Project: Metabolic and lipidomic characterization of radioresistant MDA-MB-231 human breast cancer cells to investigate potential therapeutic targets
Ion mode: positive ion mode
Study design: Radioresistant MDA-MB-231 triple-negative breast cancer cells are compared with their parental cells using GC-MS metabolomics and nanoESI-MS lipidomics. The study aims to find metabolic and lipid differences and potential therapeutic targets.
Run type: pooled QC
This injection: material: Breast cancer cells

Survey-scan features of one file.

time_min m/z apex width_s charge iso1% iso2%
1.07 734.7 2.8e4 2 - - -
1.07 790.2 2.7e4 8 - - -
1.07 600.8 2.5e4 2 - - -
1.07 615.0 2.4e4 5 - - -
1.07 703.5 2.2e4 9 - - -
1.07 593.5 2.1e4 2 - - -
1.07 685.2 2.0e4 4 - - -
1.08 593.2 2.9e4 5 - - -
1.08 626.9 2.5e4 3 - - -
1.08 810.6 2.4e4 1 - - -
1.08 630.8 1.9e4 2 - - -
1.08 719.8 2.1e4 3 - - -
1.08 748.6 1.9e4 3 - - -
1.08 821.0 1.8e4 1 - - -
1.08 806.7 1.7e4 2 - - -
1.08 611.8 3.3e4 8 - - -
1.08 985.4 2.3e4 6 - - -
1.08 822.5 2.1e4 3 - - -
1.08 894.8 1.8e4 2 - - -
1.08 815.1 3.0e4 2 - - -
1.08 824.6 2.7e4 5 1 66 -
1.08 822.8 2.6e4 7 - - -
1.08 813.7 1.9e4 16 - - -
1.08 564.5 1.8e4 1 - - -
1.08 896.1 2.4e4 4 - - -
1.08 812.6 2.2e4 15 - - -
1.08 783.9 2.0e4 6 - - -
1.08 809.6 1.8e4 4 - - -
1.09 876.8 3.2e4 1 - - -
1.09 608.6 2.7e4 1 - - -
1.09 774.2 2.6e4 1 - - -
1.09 579.8 2.3e4 8 - - -
1.09 986.6 1.9e4 3 1 61 -
1.09 759.4 3.0e4 9 - - -
1.09 614.7 1.9e4 1 - - -
1.09 563.9 1.9e4 2 - - -
1.09 671.0 1.9e4 4 - - -
1.09 680.1 1.8e4 5 - - -
1.09 782.4 2.4e4 4 - - -
1.09 522.2 2.3e4 5 1 50 -
